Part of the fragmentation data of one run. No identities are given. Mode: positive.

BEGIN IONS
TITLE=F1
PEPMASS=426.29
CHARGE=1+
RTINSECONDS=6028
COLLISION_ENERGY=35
128.73 24
132.23 16
166.98 36
188.10 6
189.17 15
258.32 17
263.16 10
315.10 11
329.82 22
332.13 31
339.38 7
353.48 41
355.44 17
379.99 30
390.67 23
408.24 60
409.63 100
END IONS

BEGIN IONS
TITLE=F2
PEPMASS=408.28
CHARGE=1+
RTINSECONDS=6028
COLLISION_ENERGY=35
121.18 12
140.84 22
142.96 7
156.26 5
167.04 5
189.07 2
191.04 3
199.06 5
209.14 7
219.16 7
245.07 4
259.33 19
263.54 14
265.04 12
269.16 6
278.04 15
281.45 8
286.98 8
301.40 3
305.23 20
332.58 14
338.51 11
341.12 17
344.88 11
349.19 7
355.36 11
362.93 5
372.75 13
377.46 100
390.14 83
391.16 45
392.74 9
407.91 21
END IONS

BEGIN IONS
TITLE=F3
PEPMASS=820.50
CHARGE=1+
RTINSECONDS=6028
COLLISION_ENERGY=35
247.07 6
309.78 4
373.32 13
417.32 8
419.39 11
463.00 6
537.47 7
609.41 33
616.15 10
620.10 7
633.81 2
635.50 6
653.39 7
658.11 3
658.89 6
688.33 6
699.38 69
715.29 3
729.68 3
745.35 4
778.53 15
783.46 4
801.51 4
803.34 100
804.01 3
END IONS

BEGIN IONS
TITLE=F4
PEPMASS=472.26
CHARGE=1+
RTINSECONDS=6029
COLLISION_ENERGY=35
132.95 10
175.07 15
200.88 10
218.88 47
220.91 20
222.16 9
223.09 11
233.26 8
235.17 20
237.32 10
261.18 9
267.45 12
287.05 10
315.17 13
337.25 29
337.98 25
353.24 26
357.41 12
381.16 63
382.22 8
389.28 32
395.10 17
396.57 13
409.23 9
418.39 8
419.38 18
421.91 13
422.91 81
425.35 8
430.15 49
437.18 25
441.21 69
446.06 37
453.35 100
454.33 92
455.21 77
END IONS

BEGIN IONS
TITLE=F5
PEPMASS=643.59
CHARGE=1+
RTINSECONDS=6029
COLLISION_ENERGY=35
193.12 54
287.03 28
287.79 50
315.01 29
335.57 54
369.37 20
374.17 56
408.05 36
463.85 18
478.38 58
504.71 38
518.32 41
555.35 45
576.41 60
579.12 31
608.05 72
616.43 28
624.78 50
625.84 100
END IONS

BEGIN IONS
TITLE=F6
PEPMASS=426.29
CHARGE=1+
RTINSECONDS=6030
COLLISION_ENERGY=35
164.90 3
167.60 13
171.03 3
196.98 4
230.13 3
242.93 8
281.23 13
285.23 13
342.58 4
353.04 14
359.21 8
377.15 10
390.94 20
392.43 16
395.31 27
407.02 6
408.23 100
409.16 44
END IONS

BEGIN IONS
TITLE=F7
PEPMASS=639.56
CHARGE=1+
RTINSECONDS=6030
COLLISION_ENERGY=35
303.23 14
304.76 18
327.25 12
344.08 11
373.39 4
389.26 59
407.00 14
411.79 13
447.08 4
539.40 5
552.26 14
597.01 8
611.77 63
621.50 100
622.71 5
END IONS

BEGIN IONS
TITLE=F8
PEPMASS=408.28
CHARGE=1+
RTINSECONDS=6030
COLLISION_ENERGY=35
155.09 13
179.02 11
181.27 10
195.16 3
199.16 4
231.16 5
251.21 4
260.43 11
265.17 4
272.95 6
280.35 6
281.19 8
285.93 5
308.92 11
319.95 6
336.52 5
340.89 4
344.31 5
355.31 10
358.85 9
359.62 4
363.29 22
373.14 32
377.43 62
390.61 100
391.45 8
396.02 11
END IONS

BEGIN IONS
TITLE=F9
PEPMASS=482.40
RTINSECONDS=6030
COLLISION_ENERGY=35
196.90 2
238.87 4
283.20 3
397.46 3
398.22 3
415.37 3
437.07 2
451.02 3
464.65 22
465.44 100
END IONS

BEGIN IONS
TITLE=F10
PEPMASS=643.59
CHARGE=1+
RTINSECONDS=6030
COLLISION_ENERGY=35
212.57 12
395.45 19
434.10 31
571.36 100
END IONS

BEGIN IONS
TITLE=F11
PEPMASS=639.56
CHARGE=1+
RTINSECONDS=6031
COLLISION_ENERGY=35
216.96 12
285.16 11
299.24 3
312.43 10
371.14 9
373.02 6
389.29 47
407.39 5
414.11 4
426.40 7
429.58 6
455.49 9
456.35 3
545.36 13
562.64 9
569.38 3
586.56 15
590.69 11
604.51 4
611.67 38
621.49 100
622.44 4
END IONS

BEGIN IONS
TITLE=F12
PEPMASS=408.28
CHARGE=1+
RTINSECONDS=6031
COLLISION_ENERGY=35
124.16 9
127.19 53
127.96 15
179.33 10
223.17 11
247.05 14
286.18 10
312.10 11
322.16 10
337.22 7
341.59 11
358.85 30
373.54 19
377.42 100
390.29 21
391.26 17
END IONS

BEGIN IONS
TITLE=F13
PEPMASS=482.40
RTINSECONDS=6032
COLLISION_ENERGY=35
220.63 2
282.99 4
432.82 5
439.31 2
451.14 5
464.79 20
465.40 100
473.83 3
END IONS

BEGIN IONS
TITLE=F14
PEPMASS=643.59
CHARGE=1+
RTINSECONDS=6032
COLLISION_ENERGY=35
250.98 31
344.69 8
428.44 13
473.67 25
507.15 24
573.08 100
576.03 9
582.60 6
597.32 10
598.11 12
599.30 7
608.46 29
612.61 15
615.21 9
625.58 33
626.61 6
643.59 52
END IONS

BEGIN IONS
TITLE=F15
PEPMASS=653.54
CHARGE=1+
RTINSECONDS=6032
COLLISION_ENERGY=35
174.91 12
201.19 17
301.87 5
317.21 11
320.22 16
341.39 5
347.15 7
383.17 3
400.80 5
429.04 7
443.55 22
453.38 35
455.50 7
583.45 10
599.60 21
604.16 19
622.86 5
635.62 100
END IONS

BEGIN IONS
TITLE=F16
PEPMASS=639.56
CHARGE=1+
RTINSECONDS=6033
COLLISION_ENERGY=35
189.31 11
271.15 29
343.15 35
389.13 21
406.57 27
407.18 8
430.09 67
467.40 19
483.55 14
555.08 12
570.72 21
581.80 32
583.65 12
611.63 100
619.61 17
621.22 10
621.84 76
622.74 17
END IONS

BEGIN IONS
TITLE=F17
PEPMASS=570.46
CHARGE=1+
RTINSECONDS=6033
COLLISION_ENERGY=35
264.94 10
309.05 5
315.04 5
327.45 4
349.71 3
371.16 16
375.32 3
398.41 3
458.96 3
493.30 4
521.25 3
539.33 3
551.94 3
553.30 100
END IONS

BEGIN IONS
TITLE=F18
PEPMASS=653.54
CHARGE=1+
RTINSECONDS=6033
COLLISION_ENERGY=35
369.46 4
371.60 13
375.33 7
383.27 9
401.11 15
403.10 26
431.38 6
439.52 16
488.42 5
523.58 9
528.08 25
575.85 2
582.44 9
583.34 13
592.76 25
593.45 12
599.35 22
635.58 100
636.53 7
END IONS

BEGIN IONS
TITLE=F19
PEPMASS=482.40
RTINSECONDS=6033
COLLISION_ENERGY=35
281.99 5
358.60 3
447.38 3
465.22 100
465.89 3
END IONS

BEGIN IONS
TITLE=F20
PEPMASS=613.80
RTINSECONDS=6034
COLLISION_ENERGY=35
260.18 73
271.14 12
311.30 28
357.10 57
360.94 68
425.47 57
440.54 12
447.01 35
492.35 39
504.74 38
524.75 40
546.67 17
566.81 55
569.33 18
581.95 29
583.33 100
595.46 18
596.64 58
597.41 57
END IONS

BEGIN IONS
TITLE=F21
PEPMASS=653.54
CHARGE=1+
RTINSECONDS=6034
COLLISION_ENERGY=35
247.09 4
285.27 7
298.64 5
310.03 5
319.06 3
323.22 4
371.33 13
383.47 3
385.47 9
387.33 6
389.38 5
401.51 18
407.05 2
429.34 4
431.32 6
439.60 5
443.13 6
457.39 3
471.45 5
485.24 10
492.59 5
535.37 7
552.22 7
583.39 26
586.16 5
594.65 4
599.59 17
607.18 5
609.92 5
617.17 5
622.89 7
625.47 11
629.79 4
635.45 100
636.12 5
636.87 5
END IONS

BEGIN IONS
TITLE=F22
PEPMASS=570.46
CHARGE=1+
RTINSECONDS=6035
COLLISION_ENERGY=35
177.32 3
265.25 3
270.25 5
285.15 2
315.18 14
317.42 16
371.20 17
388.35 5
391.20 6
447.23 11
464.06 13
465.46 9
505.49 5
507.29 11
510.40 5
521.46 4
534.32 2
539.26 4
552.40 15
553.36 100
END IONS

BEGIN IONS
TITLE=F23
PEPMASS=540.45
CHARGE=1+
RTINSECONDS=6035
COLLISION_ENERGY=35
223.38 2
243.23 3
307.19 4
315.03 2
327.26 11
389.20 5
453.60 2
477.28 6
481.14 3
491.45 4
494.24 3
504.40 8
509.41 24
523.22 100
END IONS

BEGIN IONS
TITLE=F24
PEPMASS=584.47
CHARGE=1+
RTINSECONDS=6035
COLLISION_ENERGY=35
198.93 2
285.16 3
287.15 7
289.86 4
330.95 3
433.10 20
435.59 5
480.43 3
491.54 4
517.38 10
520.67 3
528.67 4
530.97 2
534.50 7
549.31 9
553.33 9
564.33 2
566.75 37
567.44 100
END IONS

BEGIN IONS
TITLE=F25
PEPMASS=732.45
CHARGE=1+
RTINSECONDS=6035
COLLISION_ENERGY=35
207.16 4
269.43 5
296.69 2
305.36 3
333.93 6
341.24 21
371.38 12
374.88 6
383.18 2
477.12 3
503.29 6
507.25 2
521.20 9
523.20 4
525.11 10
528.76 8
567.50 5
568.70 2
583.54 8
596.01 6
611.24 44
651.02 3
654.51 16
659.87 4
671.78 13
681.64 21
714.53 51
715.33 100
END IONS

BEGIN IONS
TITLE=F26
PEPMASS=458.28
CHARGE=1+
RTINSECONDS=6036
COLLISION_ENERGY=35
187.32 6
200.92 41
204.96 24
242.77 11
246.81 14
253.09 99
254.02 10
328.12 28
347.27 8
354.99 27
364.45 33
366.10 9
370.46 18
371.30 38
381.29 43
405.33 15
409.50 55
412.02 10
424.37 50
427.17 39
440.37 100
441.41 79
458.32 15
END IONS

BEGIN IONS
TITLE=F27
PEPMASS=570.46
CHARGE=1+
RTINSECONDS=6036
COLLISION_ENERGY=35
186.99 2
270.96 5
323.35 3
371.37 5
464.11 3
485.53 3
491.60 3
503.47 2
529.09 4
535.07 2
535.71 3
541.45 3
552.17 6
553.40 100
END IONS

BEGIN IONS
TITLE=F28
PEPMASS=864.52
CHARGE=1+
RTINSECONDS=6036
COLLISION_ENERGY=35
251.15 12
255.46 5
329.18 24
397.17 6
419.08 9
431.44 9
459.27 6
477.48 10
479.12 12
504.93 5
518.51 5
567.70 9
639.59 19
673.64 2
699.30 12
715.34 2
743.39 80
744.28 2
803.51 31
815.89 3
847.35 100
END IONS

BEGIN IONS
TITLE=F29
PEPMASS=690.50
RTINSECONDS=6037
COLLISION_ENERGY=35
201.37 11
319.05 64
434.62 38
446.35 14
490.11 17
493.61 12
496.46 46
527.39 62
539.47 10
545.47 17
569.07 22
600.56 43
628.79 26
633.55 34
640.90 19
645.32 21
655.03 100
673.41 43
END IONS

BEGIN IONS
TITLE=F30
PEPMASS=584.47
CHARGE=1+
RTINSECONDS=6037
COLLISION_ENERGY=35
174.71 3
216.84 6
242.84 5
256.30 4
281.39 2
287.26 15
327.49 5
351.37 3
355.72 5
357.29 2
361.90 6
367.15 3
374.61 5
375.40 4
385.41 2
413.50 5
425.62 2
432.94 24
463.46 5
486.44 3
495.29 7
499.36 5
509.42 14
547.54 2
549.61 3
553.31 3
567.15 100
567.83 2
569.14 2
END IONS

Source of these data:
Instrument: LTQ-FT (Thermo Fisher Scientific)
Sample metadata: blank or medium control
Study: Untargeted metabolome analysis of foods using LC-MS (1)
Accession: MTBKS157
